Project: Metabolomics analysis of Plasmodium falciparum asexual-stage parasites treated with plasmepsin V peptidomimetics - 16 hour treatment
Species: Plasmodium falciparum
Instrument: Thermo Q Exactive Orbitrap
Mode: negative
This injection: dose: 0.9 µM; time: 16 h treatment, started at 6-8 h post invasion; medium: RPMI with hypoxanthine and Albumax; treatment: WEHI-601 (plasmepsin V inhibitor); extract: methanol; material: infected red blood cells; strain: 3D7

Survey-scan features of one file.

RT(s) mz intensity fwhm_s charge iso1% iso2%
369 654.789 2.4e5 92 - - -
369 560.818 5.1e4 27 - - -
370 754.085 1.6e5 23 - - -
370 866.721 9.8e4 22 - - -
370 515.850 9.2e4 8 - - -
370 198.984 7.5e4 14 - - -
370 1120.631 5.8e4 7 - - -
371 872.663 6.0e4 19 - - -
371 772.747 5.6e4 7 - - -
371 931.193 4.9e4 14 - - -
372 897.714 1.8e5 21 - - -
372 136.983 8.0e4 23 - - -
372 188.904 6.3e4 15 - - -
373 537.832 1.5e5 76 - - -
374 813.737 8.1e4 21 - - -
374 780.590 6.5e4 11 - - -
374 887.691 6.3e4 13 - - -
374 833.518 5.1e4 8 - - -
375 228.908 9.6e4 21 - - -
375 878.211 6.9e4 9 - - -
375 958.662 5.9e4 14 - - -
375 172.134 5.4e4 25 - - -
375 695.467 5.3e4 10 - - -
375 146.025 4.5e4 47 - - -
376 613.801 1.8e5 165 - - -
376 707.772 1.2e5 13 - - -
376 861.674 9.3e4 13 1 58 -
376 613.299 9.3e4 12 - - -
376 1001.335 8.8e4 8 - - -
376 791.594 8.5e4 8 - - -
376 728.562 7.9e4 14 - - -
376 895.655 6.9e4 15 - - -
376 666.782 5.7e4 28 - - -
377 242.948 2.0e5 43 - - -
377 950.692 1.4e5 28 - - -
377 228.969 8.1e4 11 - - -
377 961.690 5.9e4 11 - - -
377 845.727 5.1e4 8 - - -
378 772.248 9.3e4 11 - - -
378 966.012 8.3e4 44 - - -
378 825.229 6.5e4 14 - - -
379 696.778 1.7e5 65 - - -
379 188.968 1.1e5 18 - - -
379 188.906 9.4e4 12 - - -
379 895.370 8.0e4 7 - - -
379 100.997 7.5e4 9 - - -
379 228.888 7.1e4 15 - - -
379 898.210 5.2e4 15 - - -
380 822.755 7.8e4 14 - - -
380 979.344 7.6e4 8 - - -
380 648.120 7.0e4 7 - - -
381 601.806 1.4e5 29 - - -
381 903.717 7.3e4 16 - - -
381 100.993 5.7e4 27 - - -
382 122.033 5.4e4 18 - - -
383 188.910 1.3e5 15 - - -
383 158.991 1.2e5 93 - - -
383 228.894 1.1e5 9 - - -
383 122.953 1.0e5 5 - - -
383 188.972 9.9e4 21 - - -
383 100.973 9.6e4 4 - - -
383 666.282 9.5e4 38 - - -
383 960.675 5.9e4 25 - - -
383 144.955 5.1e4 10 - - -
384 674.798 1.2e5 21 - - -
384 129.017 7.9e4 18 - - -
384 661.451 7.6e4 14 - - -
384 889.704 7.2e4 29 - - -
384 746.756 6.6e4 11 - - -
385 683.441 1.6e5 50 - - -
385 897.708 1.5e5 5 - - -
385 1003.670 9.4e4 25 - - -
385 1056.654 7.8e4 7 - - -
385 1120.629 5.7e4 9 - - -
386 568.833 1.7e5 140 - - -
386 1098.657 1.4e5 93 - - -
386 848.666 1.2e5 106 - - -
386 792.743 4.6e4 5 - - -
386 702.792 4.5e4 11 - - -
387 780.763 1.1e5 10 - - -
387 122.977 8.3e4 20 - - -
387 769.774 7.9e4 22 - - -
387 122.951 6.9e4 11 - - -
387 125.900 6.0e4 12 - - -
387 294.938 5.2e4 11 - - -
388 825.228 5.1e4 9 - - -
388 655.292 5.0e4 13 - - -
388 1015.675 4.5e4 13 - - -
389 643.798 1.3e5 23 - - -
389 860.050 1.0e5 13 - - -
389 886.729 8.8e4 37 - - -
389 848.601 6.5e4 9 - - -
390 473.860 1.3e5 29 - - -
390 732.095 1.2e5 42 - - -
390 789.405 1.1e5 8 - - -
390 91.639 7.2e4 16 - - -
390 557.842 7.1e4 17 - - -
390 738.116 5.6e4 8 - - -
390 290.029 5.5e4 24 - - -
391 442.864 1.1e5 72 - - -
391 85.027 1.0e5 20 - - -
391 739.263 7.0e4 48 - - -
391 142.982 6.3e4 5 - - -
391 727.781 5.5e4 8 - - -
391 961.690 5.4e4 7 - - -
392 767.417 1.1e5 13 - - -
392 833.745 7.6e4 29 - - -
392 666.781 6.7e4 11 - - -
393 495.842 1.1e5 7 - - -
393 686.281 8.7e4 26 - - -
393 906.737 5.2e4 7 - - -
394 749.764 1.2e5 9 - - -
394 705.798 8.0e4 5 - - -
394 928.720 6.2e4 15 - - -
394 862.679 5.3e4 16 - - -
395 897.712 1.9e5 53 - - -
395 842.763 5.9e4 13 - - -
395 630.835 5.7e4 17 - - -
396 855.729 8.2e4 8 - - -
396 739.511 5.0e4 20 - - -
397 515.850 1.1e5 12 - - -
397 845.646 5.3e4 8 - - -
397 844.574 5.1e4 22 - - -
397 838.563 4.9e4 15 - - -
398 730.786 6.0e4 11 - - -
398 108.996 6.0e4 14 - - -
398 792.747 5.0e4 9 - - -
398 641.827 4.6e4 12 - - -
399 590.815 2.0e5 174 - - -
399 188.968 7.0e4 8 - - -
399 819.561 6.2e4 7 - - -
399 800.774 6.1e4 16 - - -
399 758.765 5.7e4 4 - - -
400 314.900 2.8e5 168 - - -
400 401.370 2.4e5 148 - - -
400 368.885 1.9e5 47 - - -
400 661.452 5.0e4 16 - - -
401 845.728 5.8e4 19 - - -
401 782.078 5.2e4 8 - - -
402 248.080 1.5e5 30 - - -
402 228.908 6.9e4 8 - - -
402 188.906 6.4e4 11 - - -
402 580.815 5.8e4 17 - - -
402 228.888 5.7e4 9 - - -
402 702.792 4.6e4 8 - - -
402 931.698 9.5e4 11 - - -
402 895.370 7.3e4 10 - - -
402 188.916 7.0e4 5 - - -
402 178.051 6.1e4 8 - - -
402 842.560 5.9e4 13 - - -
402 599.833 5.5e4 23 - - -
402 170.997 5.2e4 7 - - -
402 228.901 5.1e4 7 - - -
402 548.826 5.0e4 52 - - -
403 1089.639 7.1e4 6 - - -
403 633.799 4.6e4 19 - - -
404 451.329 8.7e4 25 - - -
404 736.798 8.3e4 7 - - -
405 811.764 6.8e4 12 - - -
405 842.760 4.8e4 10 - - -
405 746.756 4.5e4 33 - - -
406 188.911 9.0e4 6 - - -
406 878.211 4.9e4 23 - - -
406 972.684 4.9e4 21 - - -
406 789.550 4.7e4 11 - - -
407 580.315 1.2e5 13 - - -
407 944.025 7.5e4 10 - - -
407 100.998 5.7e4 12 - - -
407 939.704 5.3e4 11 - - -
408 845.230 7.1e4 5 - - -
408 91.639 7.0e4 28 - - -
408 722.514 6.9e4 13 - - -
408 844.573 5.1e4 14 - - -
408 904.555 4.8e4 11 - - -
409 431.868 2.0e5 75 - - -
409 822.584 7.5e4 13 - - -
409 630.834 5.8e4 8 - - -
409 524.868 5.3e4 8 - - -
409 513.329 4.6e4 6 - - -
410 188.907 7.5e4 6 - - -
410 739.263 6.9e4 8 - - -
410 887.690 6.5e4 6 - - -
411 614.802 7.9e4 6 - - -
411 633.298 6.1e4 4 - - -
411 265.147 5.0e4 13 - - -
412 707.772 1.0e5 40 - - -
412 228.889 5.2e4 11 - - -
412 683.819 5.1e4 5 - - -
412 213.186 5.0e4 12 - - -
414 701.517 4.9e4 12 - - -
415 666.282 1.0e5 14 - - -
415 878.706 8.1e4 9 - - -
415 122.977 5.4e4 9 - - -
416 91.022 4.8e4 8 - - -
416 931.197 4.5e4 6 - - -
417 580.815 5.3e4 23 - - -
417 765.575 5.2e4 13 - - -
417 241.218 4.5e4 30 - - -
418 739.262 8.5e4 22 - - -
419 256.236 8.4e4 56 - - -
419 739.513 6.2e4 12 - - -
419 683.821 5.0e4 5 - - -
420 970.689 1.0e5 28 - - -
421 226.165 1.1e5 13 - - -
421 705.800 8.3e4 5 - - -
421 1056.656 5.1e4 14 - - -
422 802.743 2.4e5 132 - - -
422 353.049 1.1e5 11 - - -
422 873.381 7.9e4 15 - - -
422 122.958 5.4e4 8 - - -
422 683.773 5.0e4 9 - - -
423 673.483 8.9e4 22 - - -
423 736.799 7.3e4 29 - - -
423 102.990 7.0e4 29 - - -
423 180.067 6.5e4 10 - - -
423 671.468 4.9e4 10 - - -
424 621.817 1.5e5 34 - - -
424 560.317 1.0e5 9 - - -
424 91.639 7.6e4 22 - - -
424 747.790 7.4e4 14 - - -
424 730.785 6.4e4 7 - - -
424 944.023 6.2e4 6 - - -
424 695.467 5.2e4 20 - - -
424 898.212 4.9e4 17 - - -
425 838.060 8.6e4 15 - - -
425 716.791 8.2e4 21 - - -
425 758.775 8.1e4 18 - - -
425 326.188 7.8e4 9 - - -
425 792.246 7.1e4 9 - - -
425 168.962 5.5e4 8 - - -
425 103.413 4.9e4 22 - - -
425 842.764 4.9e4 14 - - -
426 744.556 9.2e4 4 - - -
426 860.050 8.3e4 17 - - -
426 325.904 8.1e4 9 - - -
426 123.902 8.0e4 5 - - -
426 420.877 7.4e4 5 - - -
426 250.037 7.4e4 9 - - -
426 599.834 6.4e4 8 - - -
426 100.998 6.0e4 20 - - -
426 686.782 5.5e4 9 - - -
426 931.192 5.0e4 10 - - -
426 699.500 4.5e4 11 - - -
427 526.833 2.1e5 148 - - -
427 732.094 1.3e5 26 - - -
427 845.230 7.2e4 15 - - -
427 100.972 7.0e4 10 - - -
427 273.925 5.7e4 10 - - -
427 853.757 4.7e4 9 - - -
427 377.983 4.5e4 14 - - -
428 507.836 1.6e5 156 - - -
428 188.968 1.0e5 11 - - -
428 122.983 8.3e4 11 - - -
428 228.970 8.1e4 10 - - -
428 1089.638 5.8e4 8 - - -
428 890.706 4.9e4 17 - - -
429 485.854 6.6e4 16 - - -
429 652.815 6.5e4 7 - - -
429 724.774 6.5e4 5 - - -
429 122.958 6.2e4 6 - - -
430 694.809 1.2e5 9 - - -
430 686.282 9.7e4 15 - - -
430 303.909 9.6e4 55 - - -
430 547.828 6.1e4 11 - - -
431 453.850 2.2e5 61 - - -
431 825.730 1.8e5 126 - - -
431 154.994 6.4e4 6 - - -
431 282.940 5.9e4 5 - - -
431 185.112 5.5e4 38 - - -
431 560.818 5.5e4 8 - - -
432 719.265 1.0e5 11 - - -
432 739.762 6.8e4 11 - - -
432 100.993 5.8e4 5 - - -
432 122.977 5.7e4 16 - - -
432 124.002 4.7e4 9 - - -
433 727.782 6.9e4 10 - - -
433 294.938 4.6e4 14 - - -
434 966.014 6.2e4 18 - - -
434 1116.642 6.1e4 14 - - -
434 702.794 5.3e4 17 - - -
434 979.347 4.6e4 16 - - -
435 864.730 7.1e4 10 - - -
435 108.996 5.6e4 14 - - -
436 958.663 5.2e4 22 - - -
437 610.826 1.1e5 15 - - -
437 826.731 8.4e4 6 - - -
437 789.783 4.5e4 6 - - -
437 932.697 4.5e4 8 - - -
438 855.729 6.9e4 8 - - -
438 188.916 5.4e4 30 - - -
438 902.707 4.5e4 8 - - -
439 188.922 8.5e4 19 - - -
439 382.207 4.8e4 6 - - -
440 726.585 4.6e4 8 - - -
441 199.007 1.0e5 23 - - -
441 633.297 7.3e4 14 - - -
441 683.819 5.9e4 18 - - -
441 119.050 5.6e4 11 - - -
441 188.926 5.1e4 17 - - -
442 188.908 7.4e4 16 - - -
442 188.967 5.1e4 10 - - -
443 171.139 1.3e5 28 - - -
443 641.825 5.3e4 10 - - -
443 169.087 4.6e4 6 - - -
444 235.170 9.6e4 22 - - -
444 312.172 8.8e4 20 - - -
444 134.061 5.4e4 15 - - -
445 339.200 1.7e5 24 - - -
445 391.297 4.9e4 7 - - -
445 848.599 4.9e4 9 - - -
445 560.817 4.5e4 5 - - -
446 297.153 1.1e5 26 - - -
446 236.105 9.4e4 20 - - -
446 250.145 6.3e4 20 - - -
446 845.645 5.0e4 12 - - -
447 94.981 2.4e5 146 - - -
447 239.140 1.7e5 33 - - -
447 181.992 1.3e5 12 - - -
447 833.742 5.9e4 5 - - -
447 160.077 5.7e4 10 - - -
447 835.534 4.6e4 23 - - -
448 847.659 2.6e5 149 - - -
448 178.051 1.9e5 22 - - -
448 162.903 1.0e5 10 - - -
448 717.529 6.4e4 19 - - -
448 842.559 5.6e4 25 - - -
448 776.562 5.4e4 7 1 80 -
448 722.513 5.1e4 7 - - -
448 849.668 4.9e4 7 - - -
448 767.544 4.5e4 26 - - -
448 163.124 4.5e4 12 - - -
449 277.145 1.8e5 22 - - -
449 764.572 1.3e5 18 - - -
449 164.900 8.6e4 9 - - -
449 613.300 6.9e4 5 - - -
449 233.155 5.2e4 11 - - -
450 221.155 1.2e5 22 - - -
450 220.147 7.8e4 19 - - -
450 185.155 6.1e4 11 - - -
450 325.156 5.1e4 11 - - -
450 211.098 4.8e4 9 - - -
450 340.204 4.7e4 12 - - -
450 193.123 4.7e4 6 - - -
450 749.540 4.5e4 18 - - -
451 133.066 6.5e4 15 - - -
451 791.595 5.8e4 23 - - -
451 243.197 5.1e4 7 - - -
451 130.087 4.9e4 10 - - -
452 182.989 7.3e4 14 - - -
452 309.172 7.2e4 7 - - -
452 765.575 5.6e4 10 - - -
452 758.758 5.5e4 5 - - -
453 144.111 1.5e5 20 - - -
453 207.139 1.3e5 21 - - -
453 238.109 1.1e5 17 - - -
453 386.182 1.0e5 12 - - -
453 213.186 9.6e4 17 - - -
453 652.788 9.5e4 8 - - -
453 129.092 9.0e4 16 - - -
453 464.315 8.6e4 6 - - -
453 212.075 7.5e4 19 - - -
453 861.673 6.8e4 17 - - -
453 199.134 4.7e4 7 - - -
453 265.147 4.7e4 11 - - -
454 122.000 1.7e5 24 - - -
454 137.025 1.3e5 17 - - -
454 227.202 9.5e4 18 - - -
454 313.238 4.8e4 6 - - -
455 381.204 2.0e5 26 - - -
455 582.342 1.7e5 9 - - -
455 199.170 1.3e5 35 - - -
455 215.129 5.1e4 5 - - -
456 569.265 1.8e5 9 - - -
456 685.290 1.7e5 4 - - -
457 199.098 1.9e5 6 - - -
457 335.101 1.9e5 6 - - -
457 214.145 1.9e5 4 - - -
457 127.077 1.3e5 6 - - -
457 207.150 1.2e5 6 - - -
457 213.115 2.2e5 6 - - -
457 217.109 2.2e5 4 - - -
457 112.833 2.1e5 5 - - -
457 128.333 1.7e5 3 - - -
457 173.118 1.6e5 6 - - -
457 215.093 1.5e5 5 - - -
457 120.046 1.4e5 6 - - -
457 201.114 1.4e5 7 - - -
457 145.087 1.4e5 10 - - -
457 175.098 1.3e5 7 - - -
458 159.066 2.7e5 6 - - -
458 154.992 2.7e5 4 - - -
458 676.430 2.6e5 4 - - -
458 713.476 2.4e5 6 - - -
458 117.056 2.2e5 3 - - -
458 198.041 1.5e5 4 - - -
458 213.077 8.1e4 6 - - -
459 254.698 2.8e5 5 - - -
459 355.430 2.2e5 3 - - -
459 309.992 1.9e5 3 - - -
459 415.957 1.9e5 4 - - -
